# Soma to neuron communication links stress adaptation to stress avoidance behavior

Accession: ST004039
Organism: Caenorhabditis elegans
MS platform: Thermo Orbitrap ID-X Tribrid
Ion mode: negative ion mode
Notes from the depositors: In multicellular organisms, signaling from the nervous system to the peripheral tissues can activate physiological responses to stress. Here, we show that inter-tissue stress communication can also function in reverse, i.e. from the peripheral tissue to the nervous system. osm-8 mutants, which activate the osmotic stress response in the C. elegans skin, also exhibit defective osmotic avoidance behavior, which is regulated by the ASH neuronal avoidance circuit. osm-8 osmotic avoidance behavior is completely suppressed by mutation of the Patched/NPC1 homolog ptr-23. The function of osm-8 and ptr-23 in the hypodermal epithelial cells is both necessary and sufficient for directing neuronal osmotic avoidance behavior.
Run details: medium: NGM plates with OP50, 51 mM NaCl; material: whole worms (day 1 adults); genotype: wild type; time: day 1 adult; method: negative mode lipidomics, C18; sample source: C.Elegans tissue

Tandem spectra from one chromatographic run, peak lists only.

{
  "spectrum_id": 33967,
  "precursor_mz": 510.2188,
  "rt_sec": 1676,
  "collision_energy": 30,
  "Mz": [119.8854, 65.4986, 61.9884, 61.4036, 55.9362],
  "RelativeIntensity": [300, 272, 999, 315, 361]
}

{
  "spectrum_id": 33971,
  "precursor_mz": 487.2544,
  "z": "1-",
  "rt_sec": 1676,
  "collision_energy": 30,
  "Mz": [442.6716, 200.6432, 106.3902, 61.9885, 60.3469, 59.0134],
  "RelativeIntensity": [775, 711, 816, 832, 792, 999]
}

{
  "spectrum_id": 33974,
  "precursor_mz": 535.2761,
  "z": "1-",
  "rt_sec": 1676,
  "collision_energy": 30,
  "Mz": [532.2194, 149.8738, 100.9337, 61.9884],
  "RelativeIntensity": [419, 425, 584, 999]
}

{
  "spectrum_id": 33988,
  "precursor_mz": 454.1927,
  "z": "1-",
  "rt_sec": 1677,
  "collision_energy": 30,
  "Mz": [406.9801, 198.0399, 61.9884, 56.9959],
  "RelativeIntensity": [209, 224, 999, 201]
}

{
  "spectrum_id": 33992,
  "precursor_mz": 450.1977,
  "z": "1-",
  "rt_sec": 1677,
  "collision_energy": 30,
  "Mz": [277.8565, 203.1027, 75.0404, 61.9883],
  "RelativeIntensity": [241, 231, 221, 999]
}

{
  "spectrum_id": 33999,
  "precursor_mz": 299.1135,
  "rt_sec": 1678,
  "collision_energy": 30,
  "Mz": [217.0027, 208.8592, 87.0089, 59.0141],
  "RelativeIntensity": [999, 123, 242, 251]
}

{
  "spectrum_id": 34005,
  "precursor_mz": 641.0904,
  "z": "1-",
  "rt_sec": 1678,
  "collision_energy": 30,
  "Mz": [196.2497, 158.9746, 133.1748, 100.9338, 94.9967],
  "RelativeIntensity": [471, 533, 468, 543, 999]
}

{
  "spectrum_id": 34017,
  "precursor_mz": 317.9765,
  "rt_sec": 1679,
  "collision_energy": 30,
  "Mz": [235.9727, 128.0429, 99.0452, 59.0138],
  "RelativeIntensity": [870, 161, 339, 999]
}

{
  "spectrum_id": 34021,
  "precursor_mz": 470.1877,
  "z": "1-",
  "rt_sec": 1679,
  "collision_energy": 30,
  "Mz": [381.5891, 352.0903, 319.0016, 61.9883, 61.6621, 51.4600],
  "RelativeIntensity": [168, 156, 192, 999, 169, 155]
}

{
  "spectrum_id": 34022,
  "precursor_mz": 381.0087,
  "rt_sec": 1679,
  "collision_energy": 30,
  "Mz": [299.6014, 217.0023, 159.8427, 85.5183, 61.9883, 54.7144],
  "RelativeIntensity": [143, 999, 156, 144, 284, 144]
}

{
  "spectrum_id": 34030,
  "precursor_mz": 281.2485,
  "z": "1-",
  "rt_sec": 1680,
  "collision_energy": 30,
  "Mz": [281.3303, 281.2484, 281.1828, 281.1408],
  "RelativeIntensity": [7, 999, 8, 5]
}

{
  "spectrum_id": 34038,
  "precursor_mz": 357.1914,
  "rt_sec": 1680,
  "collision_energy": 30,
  "Mz": [357.1874, 252.1227, 143.0710, 87.0087, 59.0138],
  "RelativeIntensity": [643, 417, 486, 477, 999]
}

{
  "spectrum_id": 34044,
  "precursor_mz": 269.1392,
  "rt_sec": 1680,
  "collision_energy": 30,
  "Mz": [269.2493, 269.2123, 269.1790, 268.2393],
  "RelativeIntensity": [999, 682, 202, 194]
}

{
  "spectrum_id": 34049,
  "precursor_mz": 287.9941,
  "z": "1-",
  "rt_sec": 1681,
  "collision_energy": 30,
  "Mz": [227.9720, 203.9740, 118.9460, 59.0138],
  "RelativeIntensity": [123, 153, 98, 999]
}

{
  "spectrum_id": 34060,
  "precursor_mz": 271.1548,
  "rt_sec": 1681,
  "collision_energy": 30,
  "Mz": [271.1562, 87.0088],
  "RelativeIntensity": [999, 953]
}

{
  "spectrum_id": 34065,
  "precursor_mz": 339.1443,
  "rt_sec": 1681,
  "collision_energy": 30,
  "Mz": [4480.8574, 2925.0547, 1713.6603],
  "RelativeIntensity": [964, 999, 859]
}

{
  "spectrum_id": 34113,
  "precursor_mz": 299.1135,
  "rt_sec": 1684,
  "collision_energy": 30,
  "Mz": [294.9694, 256.0020, 217.0029, 69.0764, 59.9463, 59.0137, 52.9171],
  "RelativeIntensity": [91, 93, 999, 93, 85, 307, 84]
}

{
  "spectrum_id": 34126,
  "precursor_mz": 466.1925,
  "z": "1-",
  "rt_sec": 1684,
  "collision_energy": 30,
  "Mz": [259.8158, 228.1676, 219.9800, 200.2254, 83.1022, 61.9884],
  "RelativeIntensity": [253, 240, 308, 244, 220, 999]
}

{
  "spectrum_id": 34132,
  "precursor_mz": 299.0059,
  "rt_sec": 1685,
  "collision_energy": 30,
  "Mz": [217.0026, 87.0089, 59.0139],
  "RelativeIntensity": [999, 164, 265]
}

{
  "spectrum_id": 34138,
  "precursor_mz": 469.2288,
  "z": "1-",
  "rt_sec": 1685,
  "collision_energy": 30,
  "Mz": [204.9254, 126.0402, 61.9883, 59.0140],
  "RelativeIntensity": [183, 235, 999, 185]
}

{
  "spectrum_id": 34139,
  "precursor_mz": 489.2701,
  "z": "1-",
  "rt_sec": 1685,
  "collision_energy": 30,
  "Mz": [87.0089, 61.9885, 59.0139, 58.0639, 57.0346],
  "RelativeIntensity": [643, 822, 999, 491, 736]
}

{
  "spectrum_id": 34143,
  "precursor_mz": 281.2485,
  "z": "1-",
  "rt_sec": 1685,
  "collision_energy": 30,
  "Mz": [281.3307, 281.2486, 281.1826],
  "RelativeIntensity": [7, 999, 10]
}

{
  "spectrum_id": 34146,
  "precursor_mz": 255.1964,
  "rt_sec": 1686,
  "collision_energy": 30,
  "Mz": [255.1974, 213.7603],
  "RelativeIntensity": [999, 98]
}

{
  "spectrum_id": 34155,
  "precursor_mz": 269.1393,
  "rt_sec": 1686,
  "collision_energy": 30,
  "Mz": [67.9391],
  "RelativeIntensity": [999]
}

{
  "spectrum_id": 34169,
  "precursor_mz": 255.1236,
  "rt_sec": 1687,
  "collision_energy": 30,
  "Mz": [173.0459],
  "RelativeIntensity": [999]
}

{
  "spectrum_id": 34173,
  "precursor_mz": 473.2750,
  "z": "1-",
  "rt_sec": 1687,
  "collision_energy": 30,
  "Mz": [366.6200, 228.4880, 227.5129, 225.8613, 61.9886, 59.0139, 50.6258],
  "RelativeIntensity": [285, 292, 282, 320, 340, 999, 299]
}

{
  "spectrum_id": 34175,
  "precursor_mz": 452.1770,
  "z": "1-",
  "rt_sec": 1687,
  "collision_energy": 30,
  "Mz": [246.7403, 217.0061, 166.1698, 160.8740, 110.9709, 91.9115, 87.0394, 64.0653, 61.9884, 51.9735],
  "RelativeIntensity": [239, 249, 303, 228, 229, 242, 259, 204, 999, 266]
}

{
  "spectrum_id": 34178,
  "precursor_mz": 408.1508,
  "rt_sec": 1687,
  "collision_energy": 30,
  "Mz": [301.3715, 212.8801, 61.9884, 58.9451],
  "RelativeIntensity": [288, 241, 999, 246]
}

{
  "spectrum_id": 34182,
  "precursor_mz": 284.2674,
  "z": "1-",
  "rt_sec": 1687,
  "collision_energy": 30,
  "Mz": [284.2677, 133.7271, 75.8421, 67.0351, 61.4950, 59.0137, 50.4676],
  "RelativeIntensity": [999, 105, 83, 88, 92, 110, 82]
}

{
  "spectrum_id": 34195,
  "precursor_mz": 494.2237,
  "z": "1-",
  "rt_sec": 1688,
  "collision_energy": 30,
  "Mz": [412.9071, 258.0396, 96.0493, 66.9041, 61.9884, 54.0057],
  "RelativeIntensity": [212, 200, 217, 195, 999, 195]
}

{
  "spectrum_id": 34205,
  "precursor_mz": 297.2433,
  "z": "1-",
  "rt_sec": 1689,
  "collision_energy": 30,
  "Mz": [297.2440, 121.0295],
  "RelativeIntensity": [999, 200]
}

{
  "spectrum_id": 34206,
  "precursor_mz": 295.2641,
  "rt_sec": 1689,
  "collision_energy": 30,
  "Mz": [295.2657, 152.6043, 128.7499, 125.5629, 105.4640, 81.1634, 63.1614, 55.1956],
  "RelativeIntensity": [999, 143, 164, 157, 145, 129, 124, 131]
}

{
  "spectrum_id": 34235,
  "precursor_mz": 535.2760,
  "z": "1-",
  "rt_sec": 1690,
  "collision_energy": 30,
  "Mz": [325.4537, 140.3094, 100.9338, 69.5703, 65.5062, 61.9883, 59.0142, 58.6005, 57.1496],
  "RelativeIntensity": [431, 449, 644, 489, 373, 999, 434, 436, 423]
}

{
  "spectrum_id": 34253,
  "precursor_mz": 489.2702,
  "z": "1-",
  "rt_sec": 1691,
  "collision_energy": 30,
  "Mz": [239.0267, 172.6183, 172.4112, 95.3723, 89.6583, 76.6284, 60.9985, 59.0140],
  "RelativeIntensity": [430, 405, 527, 453, 404, 450, 430, 999]
}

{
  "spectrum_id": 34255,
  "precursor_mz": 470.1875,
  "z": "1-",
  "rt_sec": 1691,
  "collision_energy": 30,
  "Mz": [128.5883, 109.0669, 84.0709, 63.6273, 61.9884],
  "RelativeIntensity": [269, 245, 243, 279, 999]
}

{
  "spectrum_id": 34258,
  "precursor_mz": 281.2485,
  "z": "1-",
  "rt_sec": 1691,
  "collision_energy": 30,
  "Mz": [281.3305, 281.3113, 281.2486, 281.1828, 281.1409],
  "RelativeIntensity": [8, 5, 999, 8, 7]
}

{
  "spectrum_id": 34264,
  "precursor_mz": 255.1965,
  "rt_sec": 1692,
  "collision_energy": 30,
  "Mz": [255.1975, 78.0561],
  "RelativeIntensity": [999, 102]
}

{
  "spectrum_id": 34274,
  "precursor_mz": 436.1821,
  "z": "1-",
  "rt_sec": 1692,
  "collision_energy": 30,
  "Mz": [176.9892, 128.7767, 61.9884, 57.8512],
  "RelativeIntensity": [254, 268, 999, 231]
}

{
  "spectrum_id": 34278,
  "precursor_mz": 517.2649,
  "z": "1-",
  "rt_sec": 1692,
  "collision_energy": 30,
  "Mz": [199.7612, 172.0727, 100.9340, 61.9885, 58.9593],
  "RelativeIntensity": [585, 542, 628, 999, 500]
}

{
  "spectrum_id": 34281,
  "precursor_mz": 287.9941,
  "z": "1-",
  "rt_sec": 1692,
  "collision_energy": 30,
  "Mz": [227.9739, 126.1041, 87.0083, 59.0138],
  "RelativeIntensity": [167, 108, 135, 999]
}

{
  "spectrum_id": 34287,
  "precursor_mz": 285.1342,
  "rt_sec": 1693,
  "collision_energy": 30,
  "Mz": [59.0139],
  "RelativeIntensity": [999]
}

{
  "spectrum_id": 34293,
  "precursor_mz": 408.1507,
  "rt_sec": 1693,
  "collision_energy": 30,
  "Mz": [344.4614, 321.8904, 218.8733, 200.5551, 118.3378, 80.6745, 78.4165, 61.9884, 51.1095],
  "RelativeIntensity": [247, 242, 230, 221, 250, 251, 235, 999, 235]
}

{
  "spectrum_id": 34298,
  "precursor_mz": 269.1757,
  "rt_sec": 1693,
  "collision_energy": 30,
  "Mz": [51.9334],
  "RelativeIntensity": [999]
}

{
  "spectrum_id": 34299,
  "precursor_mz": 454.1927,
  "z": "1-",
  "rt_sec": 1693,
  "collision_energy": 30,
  "Mz": [436.0839, 295.2244, 127.9624, 115.8747, 61.9882],
  "RelativeIntensity": [230, 238, 216, 197, 999]
}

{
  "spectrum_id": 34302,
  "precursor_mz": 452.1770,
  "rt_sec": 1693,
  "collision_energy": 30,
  "Mz": [121.5943, 112.7216, 112.6643, 95.7686, 62.8916, 61.9882, 53.4494],
  "RelativeIntensity": [160, 166, 153, 155, 151, 999, 165]
}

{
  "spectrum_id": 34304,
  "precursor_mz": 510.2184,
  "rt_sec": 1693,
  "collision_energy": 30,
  "Mz": [308.4981, 286.7461, 270.6271, 144.4799, 137.0020, 88.2503, 72.5030, 61.9884, 61.8457, 54.4968],
  "RelativeIntensity": [182, 207, 207, 198, 184, 204, 197, 999, 192, 198]
}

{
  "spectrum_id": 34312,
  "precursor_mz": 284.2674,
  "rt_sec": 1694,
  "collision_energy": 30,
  "Mz": [284.2672, 278.8905, 74.9688, 59.0139],
  "RelativeIntensity": [999, 85, 87, 90]
}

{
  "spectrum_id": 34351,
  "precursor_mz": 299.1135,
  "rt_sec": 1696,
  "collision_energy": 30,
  "Mz": [217.0030, 87.0088, 59.0139],
  "RelativeIntensity": [999, 171, 244]
}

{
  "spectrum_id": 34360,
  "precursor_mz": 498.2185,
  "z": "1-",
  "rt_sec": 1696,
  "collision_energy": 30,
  "Mz": [425.4879, 157.1073, 147.0143, 61.9883, 53.0008],
  "RelativeIntensity": [239, 259, 236, 999, 236]
}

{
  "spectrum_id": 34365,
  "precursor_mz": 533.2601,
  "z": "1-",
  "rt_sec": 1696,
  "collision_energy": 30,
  "Mz": [516.9322, 253.2943, 158.9764, 61.9883],
  "RelativeIntensity": [710, 684, 873, 999]
}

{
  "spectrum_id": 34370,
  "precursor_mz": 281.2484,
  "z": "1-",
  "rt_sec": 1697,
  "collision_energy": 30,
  "Mz": [281.3301, 281.2485, 281.1834, 281.1411],
  "RelativeIntensity": [7, 999, 8, 5]
}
